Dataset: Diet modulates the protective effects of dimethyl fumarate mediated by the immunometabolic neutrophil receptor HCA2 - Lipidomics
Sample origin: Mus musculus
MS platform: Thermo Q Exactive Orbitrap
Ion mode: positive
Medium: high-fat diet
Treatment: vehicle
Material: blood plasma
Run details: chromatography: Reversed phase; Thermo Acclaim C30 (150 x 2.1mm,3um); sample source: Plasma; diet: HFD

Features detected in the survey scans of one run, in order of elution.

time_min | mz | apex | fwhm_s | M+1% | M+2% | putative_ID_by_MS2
3.23 | 572.3676 | 2.7e7 | 13 | 41 | - | LPC 22:4, C30H54NO7P [M+H]+
3.27 | 522.3527 | 1.0e9 | 15 | 30 | 5 |
3.27 | 529.3961 | 2.2e8 | 15 | 28 | 6 |
3.27 | 1043.6983 | 1.4e8 | 12 | 58 | 18 | C52H105N2O14P2+
3.27 | 1050.7420 | 5.7e7 | 12 | 53 | 18 |
3.27 | 504.3419 | 2.2e7 | 15 | 28 | - |
3.27 | 528.3898 | 1.4e7 | 12 | - | - |
3.32 | 1065.6801 | 5.1e7 | 12 | 58 | 21 | C52H104N2NaO14P2+
3.32 | 1072.7239 | 1.5e7 | 12 | 64 | - |
3.37 | 544.3344 | 4.6e7 | 17 | 29 | 5 |
3.42 | 674.4407 | 2.8e7 | 20 | 127 | - |
3.42 | 689.1160 | 2.4e7 | 17 | 118 | - |
3.42 | 703.7914 | 1.8e7 | 17 | 109 | - |
3.42 | 980.6314 | 1.7e7 | 17 | 105 | - |
3.46 | 548.3680 | 3.5e7 | 14 | 33 | 6 |
3.46 | 659.7655 | 3.2e7 | 17 | 105 | - |
3.46 | 958.6184 | 2.2e7 | 20 | 107 | - |
3.50 | 892.5792 | 6.1e7 | 17 | 96 | - |
3.50 | 914.5923 | 4.8e7 | 17 | 98 | - |
3.50 | 645.0901 | 3.8e7 | 17 | 93 | - |
3.50 | 630.4148 | 3.6e7 | 19 | 107 | - |
3.50 | 936.6052 | 3.3e7 | 17 | 102 | - |
3.50 | 615.7395 | 3.0e7 | 17 | 102 | - |
3.50 | 601.0642 | 2.1e7 | 17 | 99 | - |
3.56 | 848.5533 | 7.3e7 | 17 | 90 | - |
3.56 | 870.5663 | 7.2e7 | 17 | 98 | - |
3.60 | 826.5405 | 5.8e7 | 17 | 88 | - |
3.60 | 482.3580 | 2.6e7 | 12 | 25 | - |
3.65 | 510.3530 | 5.9e7 | 15 | 28 | 6 |
3.65 | 804.5275 | 4.4e7 | 17 | 89 | - |
3.65 | 782.5149 | 3.2e7 | 17 | 77 | - |
3.70 | 616.1740 | 2.4e7 | 17 | 39 | 8 |
3.70 | 760.5020 | 2.0e7 | 17 | 83 | - |
3.74 | 508.3744 | 2.6e7 | 14 | 27 | 4 |
3.97 | 1047.7318 | 9.2e8 | 9 | 58 | 20 | C52H109N2O14P2+
3.97 | 1593.0747 | 6.2e7 | 12 | 111 | 47 |
3.97 | 1593.5772 | 2.7e7 | 9 | 256 | - |
3.97 | 524.4108 | 2.2e7 | 15 | 19 | - |
3.97 | 1571.0930 | 2.1e7 | 9 | 89 | - |
3.97 | 524.4025 | 1.6e7 | 12 | - | - |
4.04 | 524.3696 | 3.4e9 | 15 | 29 | 5 | C26H55NO7P+
4.04 | 1069.7138 | 1.6e8 | 17 | 60 | 19 | C52H108N2NaO14P2+
4.04 | 506.3590 | 9.1e7 | 15 | 27 | 4 | C26H53NO6P+
4.04 | 1331.3950 | 2.2e7 | 15 | 178 | - |
4.04 | 1073.7474 | 1.8e7 | 12 | 58 | 22 |
4.04 | 1070.2155 | 1.6e7 | 15 | 32 | - |
4.09 | 550.3845 | 4.8e7 | 12 | 29 | 6 |
4.13 | 546.3514 | 1.8e8 | 25 | 29 | 5 | C26H54NNaO7P+
4.13 | 487.2783 | 4.1e7 | 14 | 27 | 5 |
4.38 | 538.3874 | 3.6e7 | 11 | 31 | 6 | LPC 19:0, C27H56NO7P [M+H]+
4.80 | 574.3847 | 1.7e7 | 8 | 31 | 6 |
4.84 | 552.4029 | 2.8e7 | 12 | 30 | 6 | LPC 20:0, C28H58NO7P [M+H]+
5.84 | 675.6765 | 1.6e7 | 7 | 53 | - |
5.84 | 338.3414 | 1.5e7 | 10 | 23 | - |
5.96 | 580.4333 | 1.4e7 | 14 | 33 | 7 |
6.91 | 675.5440 | 2.5e7 | 13 | 42 | 9 | C37H75N2O6P [M+H]+
7.07 | 1372.7944 | 1.6e7 | 11 | 75 | 33 |
7.09 | 854.5685 | 4.1e7 | 14 | 58 | 17 | PC 42:10, C50H80NO8P [M+H]+
7.14 | 701.5586 | 1.1e8 | 12 | 44 | 10 | C39H77N2O6P [M+H]+
7.14 | 723.5401 | 3.8e7 | 12 | 44 | 10 | C39H77N2NaO6P+
7.14 | 804.5525 | 3.6e7 | 19 | 50 | - | C46H78NO8P [M+H]+
7.27 | 754.5373 | 5.8e7 | 13 | 46 | - |
7.39 | 830.5680 | 2.7e8 | 14 | 54 | 16 |
7.39 | 852.5493 | 4.9e7 | 14 | 51 | - |
7.39 | 608.4637 | 2.1e7 | 14 | 36 | 7 | LPC 24:0, C32H66NO7P [M+H]+
7.45 | 780.5523 | 1.9e8 | 19 | 50 | 14 | C44H78NO8P [M+H]+
7.45 | 802.5341 | 3.4e7 | 17 | 51 | - | C44H78NNaO8P+
7.50 | 730.5368 | 1.2e8 | 14 | 43 | 11 |
7.50 | 752.5190 | 2.3e7 | 14 | 44 | - | C40H76NO8P [M+Na]+
7.62 | 778.5338 | 5.7e7 | 21 | 45 | - | C42H78NO8P [M+Na]+
7.62 | 711.5396 | 1.4e7 | 11 | 49 | 11 |
7.66 | 689.5576 | 6.6e7 | 15 | 41 | 10 |
7.72 | 806.5674 | 1.4e9 | 16 | 51 | 14 | C46H81NO8P+
7.72 | 756.5522 | 5.7e8 | 18 | 47 | 12 |
7.72 | 828.5482 | 1.0e8 | 18 | 50 | - | C46H80NO8P [M+Na]+
7.72 | 1612.1268 | 4.0e7 | 13 | 104 | 54 |
7.72 | 1562.1115 | 3.2e7 | 13 | 100 | - |
7.72 | 1634.1088 | 2.4e7 | 13 | 112 | 63 |
7.72 | 1584.0938 | 1.9e7 | 15 | 110 | - |
7.84 | 719.5680 | 1.7e7 | 19 | 44 | - | C39H79N2O7P [M+H]+
7.89 | 599.5016 | 5.3e7 | 11 | 44 | 9 |
7.89 | 876.5569 | 2.4e7 | 11 | 53 | - |
7.98 | 782.5683 | 1.9e9 | 16 | 49 | 13 |
7.98 | 1564.1279 | 1.1e8 | 13 | 93 | 48 |
7.98 | 804.5490 | 1.1e8 | 23 | 53 | - | PC 38:7, C46H78NO8P [M+H]+
7.98 | 625.5176 | 4.0e7 | 16 | 45 | 11 | C41H69O4+
7.98 | 1586.1088 | 3.9e7 | 16 | 105 | 94 |
7.98 | 902.5733 | 2.1e7 | 16 | 49 | 15 |
8.04 | 856.5828 | 8.4e7 | 16 | 58 | 17 | C50H83NO8P+
8.04 | 768.5534 | 4.6e7 | 16 | 48 | 13 |
8.10 | 575.5023 | 2.2e7 | 14 | 39 | - | C37H68O5 [M+H-H2O]+
8.21 | 794.5678 | 2.5e7 | 19 | 50 | 15 |
8.21 | 601.5182 | 1.6e7 | 13 | 46 | 9 | C39H70O5 [M+H-H2O]+
8.26 | 756.5529 | 3.1e8 | 16 | 47 | 12 |
8.26 | 744.5532 | 1.3e8 | 16 | 45 | 12 |
8.26 | 778.5348 | 4.3e7 | 12 | 45 | - |
8.26 | 766.5346 | 1.6e7 | 12 | 48 | - |
8.32 | 1194.8165 | 5.9e7 | 13 | 82 | 35 |
8.32 | 805.6198 | 1.8e7 | 17 | 59 | - |
8.42 | 806.5682 | 2.6e9 | 18 | 51 | 17 | C46H81NO8P+
8.42 | 1612.1272 | 1.7e8 | 14 | 96 | 61 |
8.42 | 1509.1333 | 9.9e7 | 12 | 90 | 49 |
8.42 | 828.5489 | 7.7e7 | 24 | 52 | 21 |
8.42 | 770.5680 | 5.0e7 | 18 | 49 | 13 | C43H80NO8P [M+H]+
8.42 | 1634.1090 | 3.0e7 | 18 | 123 | 74 |
8.49 | 703.5736 | 9.8e8 | 18 | 44 | 10 |
8.49 | 725.5551 | 4.5e7 | 20 | 46 | 11 |
8.49 | 1531.1145 | 3.0e7 | 15 | 104 | 55 |
8.49 | 1406.1388 | 2.0e7 | 15 | 98 | 47 |
8.55 | 706.5366 | 6.5e7 | 17 | 41 | 10 | PC 30:0, C38H76NO8P [M+H]+
8.55 | 1638.1419 | 2.7e7 | 18 | 105 | 65 |
8.61 | 832.5828 | 4.9e8 | 17 | 52 | 15 | PC 40:7, C48H82NO8P [M+H]+
8.61 | 854.5649 | 3.5e7 | 14 | 52 | - |
8.61 | 858.5978 | 2.0e7 | 28 | 61 | 16 | PC 42:8, C50H84NO8P [M+H]+
8.66 | 738.6459 | 3.1e8 | 17 | 45 | 11 |
8.66 | 792.5889 | 6.2e7 | 13 | 53 | 11 |
8.71 | 732.5528 | 2.0e8 | 17 | 44 | 11 |
8.77 | 804.5485 | 6.7e7 | 21 | 46 | - |
8.77 | 1586.1088 | 3.5e7 | 15 | 105 | 80 |
8.77 | 729.5892 | 2.9e7 | 14 | 47 | 10 | C41H82N2O6P+
8.77 | 1514.1121 | 2.5e7 | 15 | 102 | - |
8.84 | 782.5683 | 6.9e9 | 18 | 49 | 13 |
8.84 | 1564.1286 | 9.6e8 | 15 | 97 | 52 |
8.84 | 2345.6857 | 1.9e7 | 11 | 215 | - |
8.84 | 1576.1204 | 1.5e7 | 15 | 51 | - |
8.84 | 1956.9139 | 1.5e7 | 11 | - | - |
8.89 | 570.5455 | 4.1e7 | 14 | 42 | - |
8.89 | 1524.1193 | 2.2e7 | 11 | 86 | - |
8.96 | 808.5822 | 2.7e9 | 13 | 52 | 15 |
8.96 | 1590.1425 | 3.2e8 | 10 | 98 | 51 |
8.96 | 1616.1576 | 1.1e8 | 13 | 101 | 54 |
8.96 | 830.5642 | 3.1e7 | 13 | 52 | - |
9.01 | 1567.1425 | 2.6e8 | 27 | - | - |
9.01 | 1540.1266 | 2.1e8 | 19 | 94 | - |
9.01 | 805.6190 | 2.7e7 | 9 | 51 | - |
9.06 | 758.6399 | 5.4e7 | 19 | - | - |
9.06 | 758.5110 | 3.1e7 | 19 | 45 | 21 |
9.06 | 2273.6865 | 3.0e7 | 9 | 195 | - |
9.06 | 1895.9091 | 2.4e7 | 9 | - | - |
9.06 | 758.4764 | 2.0e7 | 16 | - | - |
9.11 | 758.5687 | 8.4e9 | 19 | 47 | 12 | PC 34:2, C42H80NO8P [M+H]+
9.11 | 1516.1295 | 2.1e9 | 12 | 94 | 47 |
9.11 | 1516.9297 | 1.3e7 | 12 | - | - |
9.16 | 1538.1080 | 2.8e7 | 19 | 127 | - |
9.21 | 1542.1438 | 7.3e8 | 13 | 94 | 47 |
9.21 | 780.5495 | 8.5e7 | 26 | 49 | - | C42H80NO8P [M+Na]+
9.21 | 1551.6193 | 1.9e7 | 19 | 60 | - |
9.21 | 790.5709 | 1.8e7 | 13 | 50 | - | C46H81NO7P+
9.21 | 2322.1867 | 1.7e7 | 13 | 177 | - |
9.28 | 784.5834 | 3.3e9 | 20 | 48 | 13 |
9.28 | 1568.1581 | 2.4e8 | 17 | 91 | 50 |
9.28 | 834.5984 | 1.3e8 | 20 | 51 | 14 | C48H85NO8P+
9.28 | 1564.1246 | 3.1e7 | 20 | 123 | - |
9.28 | 740.5224 | 1.8e7 | 14 | 49 | - | C41H75NO8P+
9.28 | 1564.6276 | 1.6e7 | 20 | 236 | - |
9.28 | 2348.7032 | 1.6e7 | 11 | 89 | 54 |
9.28 | 1956.4143 | 1.6e7 | 11 | 128 | - |
9.34 | 806.5653 | 8.2e7 | 21 | 51 | - |
9.34 | 1590.1412 | 2.3e7 | 21 | 101 | - |
9.34 | 1524.0984 | 1.3e7 | 14 | 91 | 45 |
9.39 | 766.5374 | 3.3e7 | 13 | 45 | 12 | C43H77NO8P+
9.39 | 820.5825 | 2.8e7 | 17 | 57 | 17 | C47H82NO8P [M+H]+
9.39 | 625.5180 | 1.3e7 | 17 | 45 | - | C41H70O5 [M+H-H2O]+
9.45 | 720.5538 | 1.6e7 | 14 | 42 | - | C39H79NO8P+
9.50 | 775.5943 | 3.9e7 | 14 | - | - |
9.50 | 1511.1730 | 3.7e7 | 14 | 96 | 44 |
9.50 | 830.5653 | 3.6e7 | 34 | 55 | - |
9.56 | 808.5841 | 2.6e9 | 18 | 51 | 21 |
9.56 | 753.6132 | 1.8e9 | 14 | 45 | 12 |
9.56 | 1561.1889 | 2.4e8 | 14 | 93 | 54 |
9.56 | 1616.1599 | 1.7e8 | 18 | 104 | 72 |
9.56 | 752.6072 | 1.2e8 | 18 | - | - |
9.56 | 1506.2173 | 7.9e7 | 14 | 88 | 45 |
9.56 | 1537.1890 | 6.1e7 | 18 | 89 | 42 |
9.56 | 1640.1663 | 3.9e7 | 14 | 89 | - |
9.56 | 792.5895 | 3.2e7 | 30 | 55 | - | PC O-38:6, C46H82NO7P [M+H]+
9.56 | 1560.1814 | 1.6e7 | 14 | - | - |
9.63 | 627.5338 | 4.1e8 | 15 | 44 | 10 |
9.63 | 904.5896 | 1.8e8 | 15 | 53 | 16 |
9.63 | 1592.1600 | 9.8e7 | 18 | 98 | 59 |
9.63 | 887.5629 | 6.4e7 | 15 | 51 | 14 |
9.63 | 1695.1390 | 5.3e7 | 15 | 103 | 67 |
9.63 | 746.5694 | 3.8e7 | 18 | 47 | 10 | C41H80NO8P [M+H]+
9.63 | 818.6029 | 3.0e7 | 18 | 58 | - |
9.63 | 1774.1181 | 3.0e7 | 11 | 107 | 56 |
9.63 | 1791.1454 | 2.8e7 | 15 | 110 | 65 |
9.63 | 1671.1365 | 1.7e7 | 15 | 94 | 50 |
9.63 | 909.5445 | 1.7e7 | 18 | 41 | - |
9.69 | 1574.1501 | 2.7e7 | 14 | 98 | 64 |
9.69 | 1587.2054 | 1.8e7 | 14 | 98 | 49 |
9.69 | 742.5383 | 1.8e7 | 17 | 50 | 14 | C41H77NO8P+
9.69 | 748.5276 | 1.7e7 | 17 | 46 | 14 |
9.75 | 834.5992 | 6.0e8 | 20 | 54 | 15 | PC 40:6, C48H84NO8P [M+H]+
9.75 | 766.5741 | 2.8e8 | 16 | 49 | - | C44H81NO7P+
9.80 | 856.5817 | 2.3e7 | 16 | 52 | - |
9.84 | 796.5850 | 3.3e8 | 16 | 51 | 14 | C45H83NO8P+
9.84 | 807.6370 | 1.1e8 | 16 | 49 | 13 |
9.84 | 603.5345 | 7.0e7 | 16 | 45 | 10 |
9.89 | 818.5663 | 2.6e7 | 16 | 51 | 16 | C45H82NNaO8P+
9.89 | 880.5905 | 2.6e7 | 16 | 52 | 20 |
9.89 | 822.5995 | 2.1e7 | 19 | - | - | C47H85NO8P+
9.89 | 829.6186 | 1.5e7 | 13 | 47 | 13 | C47H87N2NaO6P+
9.95 | 711.5662 | 1.4e7 | 17 | 45 | - |
10.01 | 663.4542 | 5.8e8 | 14 | 46 | 11 |
10.01 | 1342.9279 | 2.0e8 | 10 | 89 | 45 |
10.01 | 607.3909 | 9.4e7 | 14 | 42 | 10 |
10.01 | 680.4799 | 9.3e7 | 14 | 45 | 11 |
10.01 | 685.4351 | 7.0e7 | 14 | 48 | 11 |
10.01 | 1347.8815 | 4.8e7 | 14 | 96 | - |
10.01 | 551.3283 | 3.0e7 | 14 | 36 | - |
10.01 | 860.6160 | 2.8e7 | 18 | 56 | - |
10.01 | 766.5387 | 2.2e7 | 14 | 43 | - |
10.01 | 495.2657 | 1.7e7 | 14 | 33 | - |
10.06 | 742.5751 | 9.1e7 | 17 | 47 | - | C42H80NO7P [M+H]+
10.13 | 772.5856 | 4.2e8 | 17 | 49 | 13 | C43H82NO8P [M+H]+
10.13 | 768.5911 | 3.9e8 | 17 | 48 | 13 | C44H83NO7P+
10.13 | 790.5723 | 4.1e7 | 20 | 50 | - |
10.19 | 794.6054 | 4.1e8 | 17 | 51 | 13 | C46H84NO7P [M+H]+
10.19 | 810.6004 | 3.9e8 | 17 | 52 | 15 | PC 38:4, C46H84NO8P [M+H]+
10.19 | 816.5871 | 4.7e7 | 17 | 50 | - |
10.19 | 724.5283 | 3.8e7 | 13 | 46 | 10 | C41H75NO7P+
10.19 | 799.6032 | 1.7e7 | 23 | 27 | - |
10.24 | 832.5830 | 4.7e7 | 17 | 50 | - | C46H84NO8P [M+Na]+
10.35 | 856.5813 | 9.1e7 | 17 | 54 | 18 |
10.35 | 1668.1926 | 4.0e7 | 13 | 104 | 62 |
10.39 | 834.6007 | 1.3e9 | 17 | 54 | 19 | C48H85NO8P+
10.39 | 744.5898 | 1.1e8 | 18 | 45 | 13 |
10.39 | 731.6068 | 1.1e8 | 14 | 46 | 11 | SM 36:1;O2, C41H83N2O6P [M+H]+
10.39 | 756.5511 | 4.3e7 | 18 | 46 | - |
10.39 | 1568.1609 | 3.4e7 | 10 | 98 | - |
10.39 | 1590.1428 | 1.5e7 | 10 | 111 | 66 |
10.46 | 734.5698 | 7.7e8 | 14 | 45 | 12 |
10.46 | 792.5887 | 2.9e7 | 14 | 49 | - |
10.46 | 771.6076 | 2.8e7 | 18 | - | - |
10.46 | 820.6208 | 2.7e7 | 18 | 49 | - | PC O-40:6, C48H86NO7P [M+H]+
10.52 | 1494.1462 | 5.1e7 | 15 | 96 | 41 |
10.52 | 1594.1762 | 3.2e7 | 15 | 98 | - |
10.52 | 1516.1265 | 1.3e7 | 15 | 80 | 60 |
10.58 | 760.5854 | 3.6e9 | 18 | 47 | 12 | C42H82NO8P [M+H]+
10.58 | 1520.1626 | 3.4e8 | 18 | 92 | 47 |
10.58 | 782.5657 | 1.1e8 | 22 | 49 | - | C42H82NNaO8P+
10.58 | 822.5990 | 3.1e7 | 18 | 55 | 16 |
10.65 | 1542.1435 | 6.2e7 | 14 | 108 | 50 |
10.65 | 760.5136 | 2.5e7 | 18 | 40 | - |
10.65 | 1542.6456 | 1.6e7 | 14 | 60 | - |
10.69 | 1546.1758 | 7.3e7 | 14 | 90 | 47 |
10.76 | 787.6036 | 3.0e8 | 17 | 28 | - |
10.76 | 1570.1771 | 1.6e8 | 13 | 100 | 53 |
10.76 | 836.6138 | 1.2e8 | 20 | 55 | 19 |
10.76 | 684.2034 | 1.7e7 | 13 | - | - |
10.81 | 810.6010 | 7.0e9 | 20 | 51 | 15 | PC 38:4, C46H84NO8P [M+H]+
10.81 | 1620.1942 | 8.9e8 | 17 | 100 | 55 |
10.81 | 2429.7837 | 2.1e7 | 13 | 166 | - |
10.81 | 1646.2069 | 2.1e7 | 17 | - | - |
10.81 | 2430.2845 | 1.5e7 | 13 | 240 | - |
10.87 | 810.5221 | 4.8e7 | 20 | 51 | - |
10.87 | 2036.9822 | 2.0e7 | 13 | 56 | 25 |
10.87 | 2036.4817 | 1.7e7 | 17 | 110 | 41 |
10.87 | 810.7033 | 1.6e7 | 13 | - | - |
10.93 | 832.5802 | 1.0e8 | 20 | 49 | - | C46H84NO8P [M+Na]+
10.93 | 1642.1736 | 5.0e7 | 17 | 124 | 73 |
10.93 | 820.6190 | 2.5e7 | 17 | 47 | 11 | PC O-40:6, C48H86NO7P [M+H]+
11.03 | 1596.1911 | 2.6e8 | 13 | 94 | 58 |
11.03 | 809.6525 | 2.4e7 | 16 | - | - |
11.03 | 2404.7711 | 2.1e7 | 17 | 110 | 66 |
11.03 | 1618.1751 | 1.8e7 | 16 | 110 | - |
11.03 | 2405.2758 | 1.7e7 | 13 | - | - |
11.08 | 2382.7757 | 2.4e7 | 19 | - | - |
11.15 | 786.6014 | 8.0e9 | 20 | 49 | 14 | PC 36:2, C44H84NO8P [M+H]+
11.15 | 1572.1944 | 1.2e9 | 17 | 98 | 51 |
11.15 | 2357.7877 | 2.4e7 | 14 | 224 | - |
11.15 | 2358.2875 | 1.9e7 | 14 | 286 | - |
11.19 | 786.6989 | 1.8e7 | 17 | 47 | - |
11.21 | 786.5412 | 2.8e7 | 23 | 57 | - |
11.21 | 2379.7713 | 1.6e7 | 19 | 144 | - |
11.32 | 768.5555 | 6.0e7 | 14 | 47 | 12 |
11.32 | 1554.1469 | 3.9e7 | 12 | 91 | 53 |
11.32 | 627.5344 | 2.1e7 | 14 | 45 | 10 |
11.32 | 1594.6753 | 1.5e7 | 16 | 89 | - |
11.35 | 1594.1755 | 5.4e7 | 22 | 124 | - |
11.41 | 808.5817 | 1.4e8 | 25 | 51 | - |
11.45 | 876.5695 | 1.7e7 | 17 | 55 | 15 |
11.51 | 832.5816 | 1.4e7 | 20 | 47 | - | C46H84NO8P [M+Na]+
11.61 | 796.6214 | 7.3e7 | 18 | 50 | 13 |
11.61 | 824.6159 | 1.9e7 | 18 | 56 | 19 |
11.65 | 822.6374 | 5.8e7 | 16 | 52 | 9 | PC O-40:5, C48H88NO7P [M+H]+
11.65 | 744.5542 | 5.3e7 | 16 | 48 | 11 |
11.65 | 862.6310 | 2.3e7 | 16 | 54 | - | C50H88NO8P [M+H]+
11.65 | 603.5347 | 2.3e7 | 16 | 41 | - |
11.69 | 836.6167 | 1.6e9 | 16 | 53 | 16 |
11.69 | 858.5972 | 9.5e7 | 22 | 55 | 16 |
11.69 | 1672.2232 | 6.2e7 | 16 | 98 | 53 |
11.69 | 774.6015 | 5.6e7 | 19 | 45 | 14 |
11.69 | 1694.2064 | 2.2e7 | 16 | 117 | 60 |
11.69 | 1622.2095 | 2.1e7 | 16 | 101 | 78 |
11.69 | 744.5901 | 1.8e7 | 19 | 44 | - |
11.69 | 1580.1624 | 1.4e7 | 16 | 100 | 49 |
11.76 | 812.6172 | 6.5e8 | 17 | 52 | 14 |
11.76 | 1648.2254 | 4.3e7 | 14 | 96 | 55 |
11.76 | 1670.2070 | 1.8e7 | 17 | 97 | - |
11.76 | 820.6217 | 1.8e7 | 17 | 57 | - | C48H86NO7P [M+H]+
11.82 | 834.5989 | 4.6e7 | 29 | 54 | - |
11.82 | 776.5596 | 2.6e7 | 14 | 51 | 14 | C45H79NO7P+
11.93 | 720.5911 | 6.7e7 | 22 | 45 | 11 |
11.93 | 794.6067 | 3.7e7 | 19 | 54 | - | C46H84NO7P [M+H]+
12.03 | 746.6072 | 1.8e8 | 20 | 48 | 12 |
12.03 | 824.6169 | 1.0e8 | 17 | 54 | 15 | C47H86NO8P [M+H]+
12.03 | 768.5889 | 2.8e7 | 23 | 49 | - |
12.07 | 846.5983 | 1.6e7 | 17 | 54 | 14 | C47H86NNaO8P+
12.25 | 772.6224 | 1.7e7 | 27 | 46 | 11 | C44H87NO7P+
12.25 | 778.5762 | 1.6e7 | 15 | 49 | 13 | C45H81NO7P+
12.30 | 665.5125 | 2.7e7 | 15 | 45 | 11 |
12.41 | 800.6172 | 2.4e8 | 16 | 50 | 15 |
12.41 | 796.6226 | 1.2e8 | 19 | 51 | 15 |
12.41 | 752.5598 | 5.0e7 | 16 | 47 | 13 |
12.41 | 822.5991 | 3.8e7 | 19 | 49 | - | C45H86NNaO8P+
12.41 | 1482.9055 | 3.4e7 | 16 | 80 | 39 |
12.41 | 818.6035 | 2.0e7 | 19 | 52 | - |
12.41 | 1499.9321 | 1.6e7 | 16 | 81 | 36 |
12.41 | 1504.8867 | 1.5e7 | 16 | 85 | 40 |
12.45 | 838.6321 | 2.4e8 | 19 | 54 | 16 |
12.45 | 860.6136 | 4.1e7 | 19 | 52 | 17 |
12.52 | 758.2230 | 7.4e7 | 12 | 73 | 61 |
12.66 | 785.6536 | 2.6e7 | 18 | 51 | 13 | C45H90N2O6P+
12.71 | 1456.8897 | 4.3e7 | 15 | 81 | 36 |
12.71 | 1473.9162 | 1.9e7 | 12 | 82 | 39 |
12.71 | 1478.8708 | 1.8e7 | 18 | 83 | 37 |
12.76 | 762.6015 | 3.2e8 | 16 | 47 | 13 | C42H85NO8P+
12.76 | 784.5831 | 5.8e7 | 13 | 45 | - |
12.76 | 615.4958 | 3.3e7 | 13 | 40 | 9 |
12.76 | 759.6383 | 3.1e7 | 16 | 46 | 11 | SM 38:1;O2, C43H87N2O6P [M+H]+
12.81 | 772.6219 | 4.1e7 | 20 | 51 | 13 | PC O-36:2, C44H86NO7P [M+H]+
12.81 | 641.5113 | 3.4e7 | 13 | 43 | 10 |
12.87 | 810.5976 | 1.8e8 | 22 | 48 | - | C44H86NNaO8P+
12.87 | 1429.1200 | 2.6e7 | 14 | 94 | 48 |
12.87 | 636.5560 | 2.6e7 | 14 | 44 | 9 | C39H70O5 [M+NH4]+
12.87 | 601.5186 | 2.0e7 | 14 | 47 | 10 |
12.87 | 754.5750 | 2.0e7 | 14 | 45 | 15 |
12.87 | 850.6305 | 1.5e7 | 17 | 51 | 14 | C49H89NO8P+
12.93 | 788.6172 | 1.3e9 | 20 | 49 | 13 | C44H86NO8P [M+H]+
12.93 | 811.6669 | 2.5e8 | 16 | 52 | 15 | C47H92N2O6P+
12.93 | 1576.2250 | 5.3e7 | 13 | 96 | 51 |
12.93 | 1598.2066 | 3.6e7 | 16 | 90 | 43 |
12.99 | 833.6496 | 4.4e7 | 19 | 53 | 15 | C47H91N2O6P [M+Na]+
13.04 | 878.5855 | 1.9e7 | 29 | 54 | 16 |
13.31 | 814.6325 | 8.7e7 | 19 | 50 | 15 | C46H88NO8P [M+H]+
13.31 | 785.6551 | 6.9e7 | 16 | 50 | 13 | C45H90N2O6P+
13.31 | 838.6316 | 5.0e7 | 19 | 53 | 18 |
13.31 | 836.6146 | 2.1e7 | 19 | 51 | - |
13.31 | 807.6360 | 2.1e7 | 16 | 49 | 14 | C45H89N2NaO6P+
13.31 | 822.6368 | 1.5e7 | 19 | 54 | - | PC O-40:5, C48H88NO7P [M+H]+
13.35 | 610.5403 | 6.0e7 | 12 | 37 | 8 |
13.35 | 1198.0921 | 1.6e7 | 12 | 77 | 31 |
13.35 | 570.5476 | 1.3e7 | 16 | 38 | 8 |
13.81 | 799.6713 | 2.0e7 | 19 | 53 | 15 | SM 41:2;O2, C46H91N2O6P [M+H]+
14.28 | 832.2415 | 2.9e7 | 12 | 80 | 69 |
14.41 | 475.4142 | 6.4e7 | 13 | 35 | 6 |
14.41 | 553.4579 | 5.3e7 | 13 | 39 | 8 |
14.41 | 419.3513 | 2.9e7 | 13 | 30 | 5 | C27H47O3+
14.46 | 548.5036 | 3.1e8 | 13 | 39 | 8 |
14.51 | 799.6684 | 2.5e7 | 16 | 49 | 13 | C46H92N2O6P+
14.57 | 617.5110 | 2.4e7 | 13 | 40 | 9 |
14.66 | 643.5268 | 4.1e7 | 9 | 43 | 10 |
14.78 | 780.5893 | 1.7e7 | 13 | 48 | - | C45H83NO7P+
14.82 | 813.6838 | 6.7e8 | 17 | 52 | 15 | SM 42:2;O2, C47H93N2O6P [M+H]+
14.82 | 835.6638 | 1.6e8 | 17 | 55 | 15 | C47H93N2NaO6P+
14.82 | 824.6504 | 4.1e7 | 19 | 52 | 20 | C48H91NO7P+
14.82 | 1648.3405 | 2.7e7 | 13 | 103 | 56 |
14.88 | 1484.9176 | 3.7e7 | 14 | 84 | 39 |
14.88 | 1501.9442 | 1.8e7 | 14 | 86 | 39 |
14.88 | 1506.8985 | 1.5e7 | 14 | 83 | 39 |
14.95 | 772.2733 | 1.9e7 | 10 | 72 | 58 |
15.00 | 816.6466 | 1.7e7 | 25 | 54 | 16 | C46H90NO8P [M+H]+
15.05 | 790.6315 | 6.8e7 | 20 | 50 | 14 | PC 36:0, C44H88NO8P [M+H]+
15.05 | 812.6131 | 1.4e7 | 20 | 52 | - | C44H88NNaO8P+
15.10 | 787.6692 | 2.6e8 | 18 | 51 | 14 |
15.10 | 809.6500 | 8.7e7 | 18 | 52 | 14 |
15.15 | 782.6065 | 1.6e7 | 15 | 52 | 15 |
15.15 | 800.6521 | 1.5e7 | 19 | 55 | 14 | C46H90NO7P [M+H]+
15.25 | 832.6632 | 2.8e7 | 13 | 53 | 15 |
15.45 | 806.6486 | 3.0e7 | 13 | 51 | 14 |
15.49 | 813.6857 | 5.9e7 | 16 | 53 | 21 | SM 42:2;O2, C47H93N2O6P [M+H]+
15.49 | 835.6668 | 1.7e7 | 16 | 51 | 21 | C47H93N2NaO6P+
15.62 | 647.4599 | 3.4e7 | 9 | 46 | 11 |
16.02 | 801.6858 | 8.8e7 | 15 | 52 | 14 |
16.02 | 823.6666 | 2.7e7 | 14 | 53 | 14 |
16.11 | 846.2933 | 1.7e7 | 8 | 82 | 70 |
16.52 | 670.6110 | 2.6e7 | 9 | 47 | 11 |
16.52 | 630.6185 | 1.3e7 | 9 | 48 | 12 | Cer 42:2;O2, C42H81NO3 [M+H-H2O]+
16.71 | 644.5941 | 1.7e7 | 12 | 46 | 10 |
16.76 | 815.6995 | 3.0e8 | 14 | 52 | 15 | C47H96N2O6P+
16.76 | 837.6799 | 9.9e7 | 14 | 51 | 14 |
16.76 | 905.6680 | 1.4e7 | 14 | 54 | 14 |
16.92 | 834.6781 | 2.6e7 | 14 | 56 | 16 |
17.36 | 658.6116 | 1.4e7 | 10 | 45 | 11 |
17.81 | 741.5996 | 2.5e7 | 10 | 51 | 14 |
17.81 | 736.6450 | 2.2e7 | 10 | 51 | 14 |
17.97 | 672.6256 | 4.4e7 | 12 | 46 | 11 |
17.97 | 632.6332 | 2.9e7 | 12 | 47 | 11 |
17.97 | 650.6438 | 1.4e7 | 10 | 48 | 11 |
